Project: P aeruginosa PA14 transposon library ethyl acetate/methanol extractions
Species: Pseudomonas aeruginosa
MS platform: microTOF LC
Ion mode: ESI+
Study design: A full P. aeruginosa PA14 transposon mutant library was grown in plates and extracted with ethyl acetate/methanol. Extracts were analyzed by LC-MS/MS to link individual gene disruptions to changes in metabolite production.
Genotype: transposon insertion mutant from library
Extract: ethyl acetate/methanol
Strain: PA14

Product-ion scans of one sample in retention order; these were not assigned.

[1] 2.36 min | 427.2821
| m/z | rel. int. |
|---|---|
| 215.140 | 999 |
| 185.162 | 140 |
| 216.140 | 129 |
| 169.132 | 94 |
| 86.093 | 59 |
| 70.061 | 52 |
| 72.078 | 43 |
| 211.149 | 38 |
| 183.150 | 35 |
| 229.151 | 34 |
| 328.228 | 33 |
| 195.108 | 26 |
| 167.077 | 24 |
| 284.126 | 23 |
| 206.210 | 21 |

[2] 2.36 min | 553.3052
| m/z | rel. int. |
|---|---|
| 229.155 | 999 |
| 230.116 | 406 |
| 212.103 | 354 |
| 211.143 | 280 |
| 244.127 | 269 |
| 325.180 | 249 |
| 343.206 | 235 |
| 326.191 | 229 |
| 183.150 | 205 |
| 309.150 | 201 |
| 440.246 | 183 |
| 245.117 | 153 |
| 184.109 | 135 |
| 239.145 | 94 |
| 308.163 | 94 |
| 213.111 | 84 |
| 169.127 | 76 |
| 283.148 | 76 |

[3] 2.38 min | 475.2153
| m/z | rel. int. |
|---|---|
| 229.155 | 999 |
| 171.076 | 231 |
| 219.079 | 217 |
| 230.158 | 81 |
| 70.064 | 39 |
| 183.147 | 34 |
| 159.055 | 33 |
| 153.064 | 32 |
| 172.076 | 26 |

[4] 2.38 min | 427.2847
| m/z | rel. int. |
|---|---|
| 215.139 | 999 |
| 211.143 | 127 |
| 169.131 | 103 |
| 185.165 | 101 |
| 116.071 | 98 |
| 183.151 | 88 |
| 216.141 | 87 |
| 197.126 | 80 |
| 213.162 | 66 |
| 86.097 | 51 |
| 212.145 | 35 |
| 70.061 | 23 |
| 184.152 | 23 |
| 170.137 | 22 |
| 328.223 | 22 |
| 173.137 | 21 |

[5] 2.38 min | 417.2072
| m/z | rel. int. |
|---|---|
| 155.079 | 999 |
| 127.087 | 670 |
| 217.131 | 158 |
| 120.078 | 132 |
| 156.084 | 115 |
| 70.064 | 110 |
| 263.137 | 91 |
| 274.159 | 88 |
| 116.075 | 76 |
| 245.129 | 62 |
| 161.076 | 57 |
| 278.048 | 55 |
| 117.076 | 47 |
| 302.141 | 46 |
| 172.116 | 40 |
| 195.114 | 38 |
| 220.131 | 38 |
| 154.076 | 37 |

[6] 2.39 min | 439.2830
| m/z | rel. int. |
|---|---|
| 229.154 | 999 |
| 211.145 | 960 |
| 326.205 | 446 |
| 183.148 | 440 |
| 327.205 | 198 |
| 70.062 | 186 |
| 230.155 | 150 |
| 98.062 | 125 |
| 120.081 | 118 |
| 126.054 | 118 |
| 342.140 | 117 |
| 213.124 | 103 |
| 366.705 | 90 |
| 245.066 | 78 |
| 193.054 | 71 |
| 195.103 | 71 |
| 274.731 | 71 |
| 251.171 | 65 |

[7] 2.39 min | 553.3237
| m/z | rel. int. |
|---|---|
| 229.154 | 999 |
| 211.146 | 316 |
| 212.104 | 302 |
| 325.190 | 238 |
| 183.148 | 235 |
| 440.252 | 228 |
| 309.147 | 227 |
| 230.158 | 192 |
| 167.079 | 156 |
| 184.104 | 144 |
| 343.201 | 143 |
| 267.130 | 138 |
| 263.140 | 125 |
| 264.130 | 118 |
| 308.165 | 108 |
| 213.108 | 101 |
| 244.129 | 101 |
| 120.079 | 87 |

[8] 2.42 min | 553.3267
| m/z | rel. int. |
|---|---|
| 229.155 | 999 |
| 212.103 | 364 |
| 211.144 | 232 |
| 325.186 | 200 |
| 440.251 | 195 |
| 309.147 | 173 |
| 183.148 | 161 |
| 230.156 | 110 |
| 326.180 | 100 |
| 553.335 | 99 |
| 184.107 | 96 |
| 343.199 | 91 |
| 308.163 | 76 |
| 167.081 | 69 |
| 195.074 | 69 |
| 239.142 | 62 |
| 267.137 | 57 |
| 310.154 | 49 |

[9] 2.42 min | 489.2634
| m/z | rel. int. |
|---|---|
| 233.128 | 999 |
| 211.143 | 928 |
| 261.123 | 773 |
| 183.150 | 640 |
| 136.076 | 584 |
| 279.134 | 434 |
| 263.139 | 353 |
| 262.126 | 267 |
| 229.153 | 260 |
| 116.070 | 222 |
| 374.211 | 197 |
| 376.184 | 185 |
| 86.094 | 174 |
| 212.141 | 166 |
| 217.135 | 150 |
| 234.131 | 137 |
| 245.123 | 105 |
| 201.129 | 87 |

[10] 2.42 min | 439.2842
| m/z | rel. int. |
|---|---|
| 229.154 | 999 |
| 326.205 | 638 |
| 211.144 | 475 |
| 183.149 | 447 |
| 327.207 | 195 |
| 230.156 | 169 |
| 70.063 | 125 |
| 116.070 | 112 |
| 184.151 | 82 |
| 212.147 | 76 |
| 213.127 | 58 |
| 195.110 | 57 |
| 187.113 | 53 |
| 226.148 | 43 |
| 241.135 | 42 |
| 162.073 | 41 |
| 239.106 | 41 |
| 373.683 | 41 |

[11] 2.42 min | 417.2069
| m/z | rel. int. |
|---|---|
| 155.080 | 999 |
| 127.087 | 734 |
| 120.082 | 266 |
| 86.098 | 195 |
| 263.142 | 185 |
| 156.084 | 156 |
| 217.140 | 129 |
| 274.150 | 122 |
| 165.073 | 102 |
| 143.114 | 100 |
| 227.107 | 100 |
| 332.719 | 97 |
| 207.117 | 93 |
| 371.198 | 90 |
| 116.064 | 85 |
| 275.154 | 83 |
| 69.960 | 80 |
| 245.134 | 80 |

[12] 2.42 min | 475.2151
| m/z | rel. int. |
|---|---|
| 229.154 | 999 |
| 219.079 | 355 |
| 171.078 | 340 |
| 230.163 | 152 |
| 183.152 | 132 |
| 220.082 | 124 |
| 70.064 | 89 |
| 86.092 | 83 |
| 207.099 | 75 |
| 172.079 | 73 |
| 281.107 | 73 |
| 132.073 | 71 |
| 110.053 | 67 |
| 136.073 | 67 |
| 283.156 | 67 |
| 265.108 | 65 |
| 247.081 | 61 |
| 257.115 | 57 |

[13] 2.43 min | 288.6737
| m/z | rel. int. |
|---|---|
| 110.070 | 999 |
| 223.156 | 699 |
| 178.137 | 431 |
| 251.152 | 211 |
| 116.070 | 186 |
| 165.021 | 161 |
| 252.096 | 161 |
| 178.964 | 114 |
| 229.156 | 111 |
| 239.135 | 111 |
| 286.195 | 111 |
| 111.072 | 109 |
| 123.054 | 109 |
| 150.043 | 106 |
| 179.135 | 106 |
| 259.087 | 106 |
| 193.133 | 103 |
| 254.089 | 103 |

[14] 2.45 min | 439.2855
| m/z | rel. int. |
|---|---|
| 229.155 | 999 |
| 326.207 | 868 |
| 183.148 | 304 |
| 211.143 | 235 |
| 70.064 | 150 |
| 86.094 | 88 |
| 230.158 | 86 |
| 98.058 | 78 |
| 126.055 | 72 |
| 327.212 | 66 |
| 184.152 | 54 |
| 116.068 | 36 |
| 328.210 | 36 |
| 195.113 | 32 |
| 231.148 | 29 |
| 308.193 | 29 |
| 212.148 | 28 |
| 324.232 | 21 |

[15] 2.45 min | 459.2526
| m/z | rel. int. |
|---|---|
| 263.139 | 999 |
| 360.189 | 745 |
| 197.129 | 275 |
| 169.133 | 271 |
| 361.197 | 204 |
| 229.156 | 125 |
| 70.061 | 115 |
| 198.135 | 102 |
| 264.143 | 98 |
| 98.059 | 85 |
| 348.184 | 69 |
| 195.112 | 66 |
| 217.133 | 50 |
| 170.135 | 49 |
| 120.081 | 47 |
| 213.123 | 46 |
| 166.088 | 45 |
| 239.086 | 44 |

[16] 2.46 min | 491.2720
| m/z | rel. int. |
|---|---|
| 229.154 | 999 |
| 136.074 | 322 |
| 235.143 | 160 |
| 230.158 | 89 |
| 183.150 | 82 |
| 137.072 | 56 |
| 233.131 | 54 |
| 263.141 | 51 |
| 70.063 | 45 |
| 245.130 | 39 |
| 236.152 | 39 |
| 217.133 | 37 |
| 227.101 | 37 |
| 231.160 | 32 |
| 211.141 | 27 |
| 201.116 | 23 |
| 279.135 | 21 |

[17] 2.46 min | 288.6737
| m/z | rel. int. |
|---|---|
| 110.071 | 999 |
| 223.159 | 721 |
| 178.134 | 475 |
| 116.071 | 145 |
| 70.063 | 139 |
| 206.131 | 133 |
| 83.056 | 114 |
| 224.150 | 106 |
| 242.124 | 91 |
| 95.061 | 83 |
| 111.074 | 83 |
| 167.151 | 83 |
| 253.155 | 81 |
| 135.073 | 79 |
| 93.046 | 77 |
| 149.123 | 77 |
| 120.081 | 75 |
| 227.021 | 75 |

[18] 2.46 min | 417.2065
| m/z | rel. int. |
|---|---|
| 155.083 | 999 |
| 127.085 | 433 |
| 120.083 | 226 |
| 128.087 | 118 |
| 217.129 | 93 |
| 302.141 | 90 |
| 263.138 | 88 |
| 156.081 | 77 |
| 143.108 | 67 |
| 289.006 | 65 |
| 275.165 | 60 |
| 282.134 | 60 |
| 321.136 | 60 |
| 284.172 | 59 |
| 196.062 | 57 |
| 338.218 | 57 |
| 296.114 | 56 |
| 274.162 | 54 |

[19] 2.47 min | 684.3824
| m/z | rel. int. |
|---|---|
| 230.114 | 999 |
| 243.134 | 612 |
| 356.219 | 349 |
| 215.139 | 169 |
| 244.143 | 121 |
| 86.092 | 110 |
| 229.154 | 79 |
| 211.149 | 63 |
| 337.116 | 54 |
| 357.215 | 54 |
| 213.089 | 52 |
| 217.110 | 45 |
| 284.107 | 45 |
| 427.287 | 45 |
| 553.337 | 45 |
| 354.144 | 44 |
| 455.265 | 44 |
| 133.060 | 43 |

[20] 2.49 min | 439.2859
| m/z | rel. int. |
|---|---|
| 229.155 | 999 |
| 326.209 | 942 |
| 183.148 | 406 |
| 211.144 | 311 |
| 327.210 | 182 |
| 230.157 | 151 |
| 70.062 | 146 |
| 86.097 | 70 |
| 184.153 | 41 |
| 98.058 | 35 |
| 126.051 | 31 |
| 195.113 | 29 |
| 212.141 | 29 |
| 116.068 | 24 |
| 155.153 | 23 |
| 167.145 | 23 |
| 213.120 | 20 |
| 231.158 | 20 |

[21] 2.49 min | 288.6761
| m/z | rel. int. |
|---|---|
| 110.070 | 999 |
| 223.154 | 646 |
| 178.134 | 595 |
| 251.147 | 355 |
| 116.071 | 242 |
| 70.065 | 175 |
| 95.060 | 124 |
| 252.162 | 115 |
| 206.135 | 102 |
| 195.078 | 98 |
| 83.061 | 96 |
| 224.154 | 92 |
| 188.117 | 83 |
| 120.081 | 79 |
| 164.083 | 70 |
| 109.998 | 68 |
| 71.065 | 65 |
| 111.072 | 65 |

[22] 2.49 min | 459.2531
| m/z | rel. int. |
|---|---|
| 263.137 | 999 |
| 360.191 | 478 |
| 169.133 | 345 |
| 197.127 | 188 |
| 361.189 | 154 |
| 348.181 | 117 |
| 264.149 | 84 |
| 195.111 | 77 |
| 213.129 | 72 |
| 265.147 | 70 |
| 283.173 | 68 |
| 229.152 | 66 |
| 362.198 | 65 |
| 183.107 | 62 |
| 70.065 | 61 |
| 167.115 | 60 |
| 126.049 | 59 |
| 120.081 | 54 |

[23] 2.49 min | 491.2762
| m/z | rel. int. |
|---|---|
| 245.130 | 999 |
| 229.154 | 268 |
| 217.135 | 192 |
| 246.130 | 162 |
| 136.076 | 160 |
| 235.144 | 97 |
| 183.150 | 96 |
| 120.083 | 93 |
| 230.161 | 74 |
| 154.070 | 59 |
| 70.061 | 54 |
| 227.100 | 54 |
| 264.143 | 54 |
| 263.141 | 35 |
| 344.169 | 34 |
| 211.145 | 33 |
| 170.139 | 31 |
| 86.091 | 29 |

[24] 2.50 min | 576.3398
| m/z | rel. int. |
|---|---|
| 223.155 | 999 |
| 251.151 | 957 |
| 211.144 | 626 |
| 183.149 | 442 |
| 326.209 | 315 |
| 110.074 | 299 |
| 229.154 | 230 |
| 178.132 | 136 |
| 252.148 | 135 |
| 324.227 | 112 |
| 224.157 | 104 |
| 327.212 | 90 |
| 212.146 | 84 |
| 206.134 | 79 |
| 230.163 | 72 |
| 70.062 | 65 |
| 179.141 | 65 |
| 433.289 | 60 |

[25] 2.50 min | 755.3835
| m/z | rel. int. |
|---|---|
| 440.248 | 999 |
| 229.155 | 977 |
| 212.105 | 583 |
| 441.256 | 144 |
| 184.107 | 133 |
| 230.156 | 127 |
| 309.145 | 118 |
| 316.148 | 78 |
| 86.094 | 77 |
| 326.210 | 77 |
| 343.201 | 73 |
| 203.066 | 67 |
| 527.252 | 67 |
| 167.082 | 62 |
| 213.105 | 62 |
| 423.222 | 60 |
| 414.162 | 59 |
| 344.181 | 50 |

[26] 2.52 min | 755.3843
| m/z | rel. int. |
|---|---|
| 229.155 | 999 |
| 440.250 | 751 |
| 212.102 | 716 |
| 184.107 | 130 |
| 441.248 | 110 |
| 316.153 | 108 |
| 230.158 | 102 |
| 213.104 | 91 |
| 343.200 | 69 |
| 309.149 | 65 |
| 86.094 | 64 |
| 167.082 | 63 |
| 300.123 | 61 |
| 413.200 | 60 |
| 203.068 | 56 |
| 510.218 | 53 |
| 326.174 | 50 |
| 354.167 | 49 |

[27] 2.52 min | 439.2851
| m/z | rel. int. |
|---|---|
| 229.154 | 999 |
| 326.208 | 837 |
| 183.149 | 712 |
| 211.144 | 626 |
| 86.094 | 158 |
| 327.208 | 114 |
| 230.158 | 103 |
| 70.063 | 90 |
| 116.069 | 86 |
| 184.150 | 74 |
| 98.058 | 64 |
| 212.146 | 60 |
| 195.113 | 51 |
| 167.121 | 38 |
| 324.231 | 35 |
| 185.159 | 30 |
| 439.286 | 27 |
| 255.167 | 20 |

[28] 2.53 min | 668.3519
| m/z | rel. int. |
|---|---|
| 229.155 | 999 |
| 212.103 | 525 |
| 440.251 | 364 |
| 230.156 | 187 |
| 167.077 | 87 |
| 309.146 | 87 |
| 195.074 | 86 |
| 201.124 | 85 |
| 184.108 | 75 |
| 441.242 | 69 |
| 343.199 | 60 |
| 326.169 | 59 |
| 308.192 | 57 |
| 183.147 | 55 |
| 423.220 | 53 |
| 251.141 | 43 |
| 185.115 | 40 |
| 196.077 | 38 |

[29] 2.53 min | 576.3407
| m/z | rel. int. |
|---|---|
| 251.150 | 999 |
| 223.155 | 970 |
| 211.143 | 898 |
| 183.148 | 675 |
| 326.207 | 412 |
| 110.070 | 220 |
| 178.134 | 178 |
| 229.151 | 168 |
| 252.150 | 150 |
| 224.160 | 127 |
| 206.127 | 113 |
| 461.280 | 85 |
| 116.074 | 84 |
| 212.143 | 84 |
| 439.295 | 67 |
| 184.152 | 54 |
| 138.061 | 52 |
| 433.286 | 48 |

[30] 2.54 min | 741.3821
| m/z | rel. int. |
|---|---|
| 230.113 | 999 |
| 512.281 | 821 |
| 337.225 | 737 |
| 365.222 | 545 |
| 155.081 | 494 |
| 484.291 | 414 |
| 252.134 | 367 |
| 513.287 | 279 |
| 217.134 | 246 |
| 440.258 | 239 |
| 232.111 | 235 |
| 594.327 | 225 |
| 231.118 | 205 |
| 183.149 | 202 |
| 514.298 | 165 |
| 609.346 | 161 |
| 240.178 | 158 |
| 263.129 | 158 |

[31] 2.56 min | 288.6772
| m/z | rel. int. |
|---|---|
| 110.072 | 999 |
| 223.155 | 610 |
| 178.133 | 385 |
| 116.070 | 167 |
| 251.149 | 142 |
| 70.063 | 136 |
| 179.134 | 61 |
| 111.071 | 51 |
| 224.158 | 50 |
| 206.128 | 42 |
| 93.043 | 36 |
| 95.059 | 35 |
| 83.057 | 33 |
| 181.110 | 28 |
| 166.062 | 24 |
| 211.142 | 24 |
| 86.094 | 24 |
| 138.066 | 22 |

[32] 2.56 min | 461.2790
| m/z | rel. int. |
|---|---|
| 360.188 | 999 |
| 263.137 | 903 |
| 364.224 | 375 |
| 86.098 | 311 |
| 361.193 | 234 |
| 169.131 | 229 |
| 197.124 | 227 |
| 264.142 | 202 |
| 167.120 | 197 |
| 110.066 | 141 |
| 365.229 | 136 |
| 71.068 | 111 |
| 348.194 | 111 |
| 73.027 | 101 |
| 115.084 | 96 |
| 330.212 | 96 |
| 365.875 | 94 |
| 294.147 | 89 |

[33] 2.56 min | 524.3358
| m/z | rel. int. |
|---|---|
| 169.133 | 999 |
| 197.129 | 798 |
| 213.155 | 386 |
| 310.212 | 340 |
| 215.136 | 330 |
| 185.163 | 243 |
| 312.201 | 149 |
| 296.200 | 115 |
| 211.142 | 101 |
| 368.660 | 92 |
| 183.150 | 86 |
| 376.151 | 86 |
| 148.075 | 84 |
| 324.653 | 84 |
| 190.116 | 80 |
| 264.133 | 80 |
| 302.156 | 78 |
| 160.059 | 73 |

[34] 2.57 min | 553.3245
| m/z | rel. int. |
|---|---|
| 326.210 | 999 |
| 229.154 | 877 |
| 200.141 | 262 |
| 327.210 | 207 |
| 211.145 | 125 |
| 126.054 | 108 |
| 70.062 | 98 |
| 201.125 | 81 |
| 344.179 | 74 |
| 230.164 | 70 |
| 263.135 | 64 |
| 247.112 | 62 |
| 167.088 | 61 |
| 458.243 | 61 |
| 213.083 | 52 |
| 405.212 | 51 |
| 183.117 | 48 |
| 386.419 | 48 |

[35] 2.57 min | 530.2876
| m/z | rel. int. |
|---|---|
| 229.155 | 999 |
| 155.080 | 342 |
| 383.230 | 203 |
| 284.134 | 194 |
| 127.088 | 189 |
| 230.156 | 171 |
| 217.141 | 161 |
| 70.061 | 154 |
| 302.146 | 144 |
| 286.173 | 89 |
| 183.144 | 75 |
| 245.134 | 73 |
| 337.147 | 73 |
| 256.155 | 69 |
| 308.168 | 69 |
| 360.197 | 69 |
| 128.089 | 66 |
| 316.164 | 58 |

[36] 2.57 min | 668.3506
| m/z | rel. int. |
|---|---|
| 229.153 | 999 |
| 212.104 | 450 |
| 343.198 | 404 |
| 440.256 | 253 |
| 441.258 | 193 |
| 201.124 | 187 |
| 395.189 | 181 |
| 183.141 | 172 |
| 326.189 | 172 |
| 230.161 | 154 |
| 309.138 | 142 |
| 556.321 | 139 |
| 126.056 | 121 |
| 300.142 | 118 |
| 439.297 | 112 |
| 264.140 | 109 |
| 555.301 | 109 |
| 70.056 | 106 |

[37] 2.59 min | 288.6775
| m/z | rel. int. |
|---|---|
| 110.071 | 999 |
| 178.134 | 537 |
| 223.155 | 446 |
| 251.149 | 240 |
| 116.070 | 156 |
| 70.063 | 101 |
| 179.135 | 93 |
| 224.156 | 74 |
| 206.131 | 56 |
| 86.095 | 53 |
| 95.058 | 52 |
| 111.075 | 48 |
| 252.150 | 45 |
| 93.043 | 38 |
| 234.121 | 23 |
| 83.058 | 22 |
| 181.109 | 21 |

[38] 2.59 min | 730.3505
| m/z | rel. int. |
|---|---|
| 244.166 | 999 |
| 730.359 | 323 |
| 217.134 | 299 |
| 340.134 | 189 |
| 226.155 | 140 |
| 245.164 | 137 |
| 488.284 | 129 |
| 147.112 | 105 |
| 129.099 | 59 |
| 487.200 | 46 |
| 167.082 | 38 |
| 489.291 | 33 |
| 341.133 | 31 |
| 459.207 | 29 |
| 391.236 | 28 |
| 70.062 | 24 |
| 215.085 | 23 |
| 227.157 | 23 |

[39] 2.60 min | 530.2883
| m/z | rel. int. |
|---|---|
| 229.154 | 999 |
| 383.227 | 308 |
| 286.178 | 286 |
| 155.081 | 249 |
| 217.134 | 142 |
| 127.086 | 127 |
| 120.080 | 120 |
| 230.154 | 118 |
| 302.146 | 89 |
| 183.149 | 73 |
| 337.223 | 71 |
| 384.230 | 56 |
| 274.150 | 53 |
| 245.128 | 50 |
| 246.127 | 47 |
| 228.115 | 42 |
| 240.169 | 41 |
| 156.076 | 39 |

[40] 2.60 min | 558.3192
| m/z | rel. int. |
|---|---|
| 360.193 | 999 |
| 263.140 | 836 |
| 361.192 | 176 |
| 264.143 | 147 |
| 327.207 | 64 |
| 195.117 | 58 |
| 230.141 | 41 |
| 171.148 | 38 |
| 126.058 | 38 |
| 199.149 | 35 |
| 229.160 | 34 |
| 70.063 | 33 |
| 166.090 | 33 |
| 326.211 | 32 |
| 247.112 | 28 |
| 357.213 | 27 |
| 362.201 | 25 |
| 197.129 | 24 |

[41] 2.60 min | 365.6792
| m/z | rel. int. |
|---|---|
| 244.167 | 999 |
| 217.132 | 913 |
| 167.082 | 814 |
| 245.163 | 414 |
| 70.059 | 258 |
| 120.079 | 229 |
| 129.101 | 185 |
| 147.111 | 169 |
| 195.071 | 151 |
| 139.086 | 143 |
| 209.131 | 127 |
| 115.087 | 117 |
| 155.066 | 104 |
| 276.149 | 101 |
| 226.152 | 94 |
| 220.102 | 91 |
| 84.070 | 86 |
| 85.048 | 86 |

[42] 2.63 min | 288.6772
| m/z | rel. int. |
|---|---|
| 110.071 | 999 |
| 178.133 | 589 |
| 223.154 | 541 |
| 116.068 | 143 |
| 251.149 | 142 |
| 70.064 | 78 |
| 95.059 | 66 |
| 135.078 | 57 |
| 111.072 | 56 |
| 86.094 | 50 |
| 83.062 | 50 |
| 123.054 | 44 |
| 206.134 | 41 |
| 71.066 | 37 |
| 179.140 | 36 |
| 183.151 | 35 |
| 155.089 | 30 |
| 193.137 | 30 |

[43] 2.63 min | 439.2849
| m/z | rel. int. |
|---|---|
| 211.144 | 999 |
| 183.149 | 579 |
| 229.153 | 318 |
| 326.207 | 142 |
| 184.148 | 77 |
| 86.095 | 74 |
| 212.151 | 65 |
| 70.065 | 61 |
| 185.165 | 60 |
| 324.226 | 47 |
| 327.212 | 33 |
| 116.070 | 30 |
| 342.236 | 25 |
| 155.153 | 24 |
| 439.288 | 23 |
| 140.148 | 22 |

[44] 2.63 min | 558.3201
| m/z | rel. int. |
|---|---|
| 360.192 | 999 |
| 263.139 | 925 |
| 361.194 | 157 |
| 264.142 | 138 |
| 171.148 | 56 |
| 199.143 | 44 |
| 70.061 | 38 |
| 195.111 | 33 |
| 126.054 | 26 |

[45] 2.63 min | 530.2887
| m/z | rel. int. |
|---|---|
| 229.155 | 999 |
| 155.082 | 194 |
| 383.229 | 182 |
| 120.081 | 161 |
| 230.156 | 149 |
| 127.086 | 143 |
| 217.130 | 126 |
| 286.179 | 121 |
| 183.148 | 80 |
| 287.178 | 63 |
| 245.126 | 52 |
| 156.087 | 45 |
| 233.101 | 45 |
| 302.151 | 45 |
| 284.138 | 41 |
| 303.153 | 39 |
| 384.235 | 38 |
| 240.162 | 34 |

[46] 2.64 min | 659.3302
| m/z | rel. int. |
|---|---|
| 344.182 | 999 |
| 227.101 | 398 |
| 169.096 | 307 |
| 345.184 | 218 |
| 199.108 | 178 |
| 229.119 | 172 |
| 141.102 | 155 |
| 316.165 | 149 |
| 491.246 | 148 |
| 217.133 | 138 |
| 247.127 | 99 |
| 245.129 | 99 |
| 492.249 | 65 |
| 228.102 | 64 |
| 413.215 | 63 |
| 120.078 | 56 |
| 326.164 | 55 |
| 374.167 | 51 |

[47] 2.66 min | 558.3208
| m/z | rel. int. |
|---|---|
| 360.192 | 999 |
| 263.141 | 940 |
| 361.195 | 164 |
| 264.144 | 114 |
| 171.150 | 69 |
| 195.111 | 48 |
| 199.145 | 31 |
| 70.062 | 30 |
| 166.089 | 24 |
| 126.055 | 22 |
| 213.122 | 20 |

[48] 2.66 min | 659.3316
| m/z | rel. int. |
|---|---|
| 344.182 | 999 |
| 227.104 | 362 |
| 169.095 | 344 |
| 141.101 | 266 |
| 199.108 | 195 |
| 345.185 | 126 |
| 491.251 | 125 |
| 217.133 | 112 |
| 245.124 | 103 |
| 659.341 | 103 |
| 316.165 | 95 |
| 229.118 | 83 |
| 228.105 | 81 |
| 120.080 | 73 |
| 298.152 | 63 |
| 247.127 | 62 |
| 492.252 | 47 |
| 346.182 | 40 |

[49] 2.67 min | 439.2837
| m/z | rel. int. |
|---|---|
| 183.150 | 999 |
| 211.147 | 517 |
| 229.154 | 497 |
| 326.207 | 381 |
| 70.065 | 198 |
| 212.146 | 120 |
| 197.160 | 91 |
| 86.095 | 88 |
| 116.068 | 81 |
| 324.231 | 70 |
| 230.156 | 67 |
| 98.055 | 62 |
| 195.111 | 56 |
| 292.150 | 55 |
| 181.133 | 52 |
| 327.205 | 52 |
| 396.178 | 52 |
| 272.138 | 49 |

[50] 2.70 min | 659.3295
| m/z | rel. int. |
|---|---|
| 344.179 | 999 |
| 199.107 | 324 |
| 227.102 | 311 |
| 169.097 | 267 |
| 141.101 | 194 |
| 345.185 | 180 |
| 316.164 | 152 |
| 70.061 | 130 |
| 491.257 | 103 |
| 245.133 | 101 |
| 228.107 | 99 |
| 229.120 | 97 |
| 230.114 | 83 |
| 326.179 | 83 |
| 374.170 | 75 |
| 659.331 | 74 |
| 298.148 | 65 |
| 120.084 | 64 |

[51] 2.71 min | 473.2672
| m/z | rel. int. |
|---|---|
| 229.155 | 999 |
| 217.134 | 392 |
| 230.158 | 153 |
| 183.147 | 145 |
| 70.063 | 133 |
| 376.213 | 74 |
| 200.078 | 68 |
| 120.078 | 64 |
| 245.139 | 62 |
| 242.072 | 55 |
| 86.098 | 50 |
| 119.091 | 50 |
| 121.082 | 50 |
| 149.046 | 50 |
| 427.213 | 50 |
| 139.063 | 48 |
| 235.102 | 48 |
| 131.049 | 47 |

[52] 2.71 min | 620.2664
| m/z | rel. int. |
|---|---|
| 245.129 | 999 |
| 217.131 | 886 |
| 360.194 | 581 |
| 263.140 | 426 |
| 261.091 | 367 |
| 185.089 | 296 |
| 233.089 | 204 |
| 340.128 | 185 |
| 218.138 | 166 |
| 358.140 | 134 |
| 183.146 | 130 |
| 116.075 | 126 |
| 120.078 | 122 |
| 264.134 | 120 |
| 246.131 | 109 |
| 361.188 | 101 |
| 579.612 | 99 |
| 230.119 | 92 |

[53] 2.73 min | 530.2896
| m/z | rel. int. |
|---|---|
| 229.155 | 999 |
| 155.081 | 386 |
| 286.177 | 196 |
| 127.085 | 134 |
| 383.228 | 132 |
| 217.132 | 117 |
| 120.081 | 91 |
| 230.157 | 91 |
| 302.149 | 75 |
| 284.136 | 71 |
| 245.128 | 67 |
| 183.145 | 43 |
| 156.083 | 40 |
| 376.223 | 39 |
| 393.210 | 36 |
| 287.185 | 35 |
| 399.191 | 35 |
| 270.140 | 29 |

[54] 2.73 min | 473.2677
| m/z | rel. int. |
|---|---|
| 229.155 | 999 |
| 217.133 | 391 |
| 230.159 | 163 |
| 183.151 | 113 |
| 245.128 | 81 |
| 70.063 | 62 |
| 376.217 | 61 |
| 218.138 | 58 |
| 246.130 | 33 |
| 120.079 | 32 |
| 210.165 | 32 |
| 263.150 | 32 |
| 336.076 | 32 |
| 132.102 | 30 |
| 160.091 | 26 |
| 171.097 | 24 |
| 324.159 | 23 |
| 227.098 | 21 |

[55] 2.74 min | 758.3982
| m/z | rel. int. |
|---|---|
| 344.181 | 999 |
| 217.134 | 293 |
| 227.102 | 232 |
| 588.303 | 217 |
| 345.182 | 145 |
| 199.107 | 135 |
| 245.130 | 132 |
| 268.165 | 129 |
| 229.118 | 105 |
| 491.245 | 64 |
| 247.134 | 60 |
| 326.166 | 59 |
| 589.306 | 53 |
| 316.164 | 52 |
| 415.231 | 49 |
| 169.095 | 47 |
| 387.235 | 43 |
| 471.221 | 41 |

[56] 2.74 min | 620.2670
| m/z | rel. int. |
|---|---|
| 217.134 | 999 |
| 245.132 | 664 |
| 261.089 | 335 |
| 233.091 | 322 |
| 120.081 | 243 |
| 211.141 | 223 |
| 235.138 | 210 |
| 185.090 | 170 |
| 263.135 | 170 |
| 181.075 | 160 |
| 116.067 | 140 |
| 326.210 | 122 |
| 229.155 | 119 |
| 312.176 | 117 |
| 358.153 | 104 |
| 294.164 | 101 |
| 360.197 | 101 |
| 378.652 | 99 |

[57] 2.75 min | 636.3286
| m/z | rel. int. |
|---|---|
| 233.130 | 999 |
| 261.125 | 776 |
| 376.187 | 271 |
| 279.131 | 172 |
| 234.131 | 150 |
| 136.074 | 138 |
| 262.131 | 124 |
| 211.144 | 93 |
| 358.212 | 90 |
| 116.071 | 81 |
| 377.193 | 74 |
| 489.270 | 58 |
| 245.126 | 56 |
| 120.081 | 46 |
| 70.062 | 43 |
| 280.131 | 31 |
| 494.285 | 29 |
| 195.185 | 27 |

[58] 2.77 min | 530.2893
| m/z | rel. int. |
|---|---|
| 229.155 | 999 |
| 155.081 | 327 |
| 127.086 | 181 |
| 230.157 | 91 |
| 120.080 | 65 |
| 217.136 | 55 |
| 284.138 | 49 |
| 302.149 | 47 |
| 70.065 | 46 |
| 383.231 | 39 |
| 183.148 | 34 |
| 156.085 | 26 |
| 399.206 | 24 |
| 245.130 | 23 |
| 376.221 | 23 |

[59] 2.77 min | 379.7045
| m/z | rel. int. |
|---|---|
| 217.136 | 999 |
| 120.081 | 576 |
| 199.110 | 467 |
| 227.102 | 302 |
| 229.118 | 294 |
| 70.067 | 289 |
| 183.110 | 232 |
| 245.134 | 222 |
| 171.112 | 212 |
| 169.098 | 196 |
| 218.130 | 188 |
| 84.041 | 183 |
| 268.173 | 175 |
| 72.081 | 142 |
| 118.085 | 137 |
| 228.105 | 126 |
| 246.132 | 121 |
| 162.048 | 108 |

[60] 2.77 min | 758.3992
| m/z | rel. int. |
|---|---|
| 344.182 | 999 |
| 588.301 | 213 |
| 227.104 | 199 |
| 217.132 | 176 |
| 345.185 | 171 |
| 245.129 | 149 |
| 268.167 | 101 |
| 199.107 | 91 |
| 387.237 | 55 |
| 229.121 | 54 |
| 589.299 | 51 |
| 247.133 | 41 |
| 491.251 | 39 |
| 326.174 | 37 |
| 471.219 | 37 |
| 218.130 | 35 |
| 659.340 | 32 |
| 415.225 | 28 |

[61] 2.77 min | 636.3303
| m/z | rel. int. |
|---|---|
| 233.130 | 999 |
| 261.128 | 876 |
| 376.186 | 507 |
| 279.136 | 268 |
| 262.129 | 171 |
| 120.082 | 148 |
| 234.134 | 126 |
| 358.210 | 68 |
| 136.072 | 65 |
| 116.067 | 53 |
| 280.133 | 50 |
| 263.123 | 46 |
| 211.143 | 43 |
| 377.183 | 40 |
| 155.082 | 33 |
| 312.198 | 29 |
| 235.141 | 28 |
| 408.203 | 28 |

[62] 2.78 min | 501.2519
| m/z | rel. int. |
|---|---|
| 230.114 | 999 |
| 337.224 | 373 |
| 233.129 | 311 |
| 183.148 | 279 |
| 155.081 | 275 |
| 217.134 | 215 |
| 70.063 | 207 |
| 213.089 | 186 |
| 261.128 | 170 |
| 245.124 | 152 |
| 136.075 | 149 |
| 231.114 | 143 |
| 301.195 | 96 |
| 252.134 | 93 |
| 204.139 | 92 |
| 338.229 | 91 |
| 318.148 | 89 |
| 365.221 | 81 |

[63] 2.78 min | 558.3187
| m/z | rel. int. |
|---|---|
| 360.190 | 999 |
| 263.137 | 488 |
| 361.191 | 171 |
| 264.142 | 124 |
| 376.176 | 61 |
| 353.149 | 54 |
| 391.674 | 53 |
| 352.155 | 52 |
| 199.136 | 45 |
| 210.100 | 43 |
| 229.163 | 40 |
| 366.655 | 40 |
| 381.112 | 38 |
| 398.681 | 38 |
| 423.295 | 38 |
| 70.062 | 36 |
| 120.074 | 36 |
| 275.069 | 36 |

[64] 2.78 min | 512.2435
| m/z | rel. int. |
|---|---|
| 217.135 | 999 |
| 136.076 | 655 |
| 233.130 | 596 |
| 359.208 | 386 |
| 365.214 | 336 |
| 137.085 | 264 |
| 204.137 | 243 |
| 218.126 | 239 |
| 230.115 | 227 |
| 261.122 | 227 |
| 337.224 | 222 |
| 456.257 | 214 |
| 431.178 | 197 |
| 147.045 | 185 |
| 506.265 | 176 |
| 301.189 | 168 |
| 310.156 | 164 |
| 414.257 | 164 |

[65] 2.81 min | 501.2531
| m/z | rel. int. |
|---|---|
| 230.114 | 999 |
| 213.088 | 408 |
| 183.147 | 400 |
| 337.228 | 350 |
| 155.078 | 293 |
| 229.096 | 256 |
| 233.131 | 198 |
| 217.134 | 191 |
| 329.186 | 168 |
| 365.216 | 161 |
| 120.081 | 141 |
| 240.170 | 138 |
| 185.087 | 125 |
| 261.128 | 123 |
| 127.090 | 120 |
| 262.123 | 120 |
| 231.114 | 118 |
| 250.151 | 114 |

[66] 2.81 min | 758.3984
| m/z | rel. int. |
|---|---|
| 344.182 | 999 |
| 227.104 | 338 |
| 345.184 | 233 |
| 245.131 | 160 |
| 588.302 | 160 |
| 217.134 | 128 |
| 387.237 | 120 |
| 229.128 | 113 |
| 326.171 | 110 |
| 268.170 | 101 |
| 199.106 | 96 |
| 589.311 | 81 |
| 491.265 | 69 |
| 415.231 | 62 |
| 512.277 | 59 |
| 246.131 | 55 |
| 471.212 | 45 |
| 342.177 | 44 |

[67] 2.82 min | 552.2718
| m/z | rel. int. |
|---|---|
| 439.191 | 999 |
| 229.154 | 778 |
| 342.150 | 458 |
| 211.142 | 328 |
| 296.142 | 209 |
| 440.196 | 170 |
| 263.116 | 166 |
| 315.111 | 166 |
| 184.152 | 162 |
| 430.671 | 158 |
| 195.069 | 150 |
| 514.230 | 150 |
| 268.095 | 146 |
| 337.214 | 146 |
| 183.155 | 142 |
| 343.128 | 142 |
| 524.267 | 142 |
| 247.166 | 138 |

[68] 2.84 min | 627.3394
| m/z | rel. int. |
|---|---|
| 383.225 | 999 |
| 229.152 | 656 |
| 286.175 | 300 |
| 155.079 | 195 |
| 230.156 | 141 |
| 337.226 | 123 |
| 292.135 | 115 |
| 360.187 | 113 |
| 156.072 | 105 |
| 384.228 | 105 |
| 438.111 | 105 |
| 145.096 | 102 |
| 366.216 | 102 |
| 498.083 | 102 |
| 428.161 | 97 |
| 308.246 | 95 |
| 106.051 | 92 |
| 342.675 | 92 |

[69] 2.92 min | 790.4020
| m/z | rel. int. |
|---|---|
| 383.228 | 999 |
| 229.155 | 650 |
| 286.175 | 490 |
| 384.232 | 278 |
| 530.299 | 191 |
| 790.407 | 181 |
| 233.128 | 174 |
| 261.122 | 133 |
| 230.155 | 103 |
| 562.262 | 89 |
| 337.220 | 86 |
| 408.203 | 84 |
| 217.132 | 80 |
| 390.174 | 72 |
| 136.073 | 71 |
| 155.083 | 67 |
| 505.242 | 61 |
| 531.293 | 52 |

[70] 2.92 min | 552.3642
| m/z | rel. int. |
|---|---|
| 229.156 | 999 |
| 211.144 | 470 |
| 183.149 | 307 |
| 324.228 | 149 |
| 235.140 | 112 |
| 70.060 | 104 |
| 212.152 | 87 |
| 337.221 | 87 |
| 126.058 | 84 |
| 321.136 | 84 |
| 155.079 | 76 |
| 394.163 | 76 |
| 432.923 | 74 |
| 306.224 | 72 |
| 338.234 | 69 |
| 155.145 | 60 |
| 185.096 | 59 |
| 254.139 | 59 |

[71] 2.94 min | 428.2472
| m/z | rel. int. |
|---|---|
| 298.174 | 999 |
| 171.115 | 890 |
| 263.138 | 693 |
| 197.127 | 682 |
| 199.114 | 672 |
| 397.247 | 622 |
| 169.133 | 531 |
| 299.182 | 422 |
| 70.063 | 408 |
| 360.189 | 362 |
| 296.197 | 341 |
| 198.131 | 200 |
| 264.143 | 197 |
| 72.082 | 186 |
| 183.149 | 179 |
| 379.232 | 176 |
| 185.148 | 165 |
| 398.241 | 162 |

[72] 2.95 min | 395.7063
| m/z | rel. int. |
|---|---|
| 217.133 | 999 |
| 261.125 | 709 |
| 245.127 | 645 |
| 233.134 | 572 |
| 120.081 | 529 |
| 155.082 | 393 |
| 136.074 | 303 |
| 127.088 | 295 |
| 119.048 | 243 |
| 229.153 | 222 |
| 91.057 | 171 |
| 290.155 | 171 |
| 286.173 | 166 |
| 318.142 | 166 |
| 246.129 | 162 |
| 161.076 | 149 |
| 337.221 | 149 |
| 70.065 | 145 |

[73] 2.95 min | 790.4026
| m/z | rel. int. |
|---|---|
| 383.227 | 999 |
| 229.156 | 554 |
| 286.175 | 255 |
| 384.232 | 254 |
| 790.413 | 226 |
| 233.130 | 170 |
| 261.125 | 122 |
| 136.076 | 108 |
| 217.131 | 91 |
| 245.128 | 86 |
| 230.160 | 78 |
| 530.298 | 74 |
| 400.207 | 69 |
| 287.182 | 65 |
| 390.174 | 63 |
| 531.301 | 61 |
| 562.270 | 61 |
| 155.085 | 60 |

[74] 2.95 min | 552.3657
| m/z | rel. int. |
|---|---|
| 229.154 | 999 |
| 211.144 | 646 |
| 183.148 | 400 |
| 230.155 | 153 |
| 342.232 | 82 |
| 324.222 | 68 |
| 70.063 | 66 |
| 184.155 | 60 |
| 308.196 | 47 |
| 98.061 | 42 |
| 306.219 | 39 |
| 552.367 | 39 |
| 439.282 | 37 |
| 263.139 | 33 |
| 142.170 | 26 |
| 86.092 | 26 |
| 296.227 | 23 |
| 212.146 | 23 |
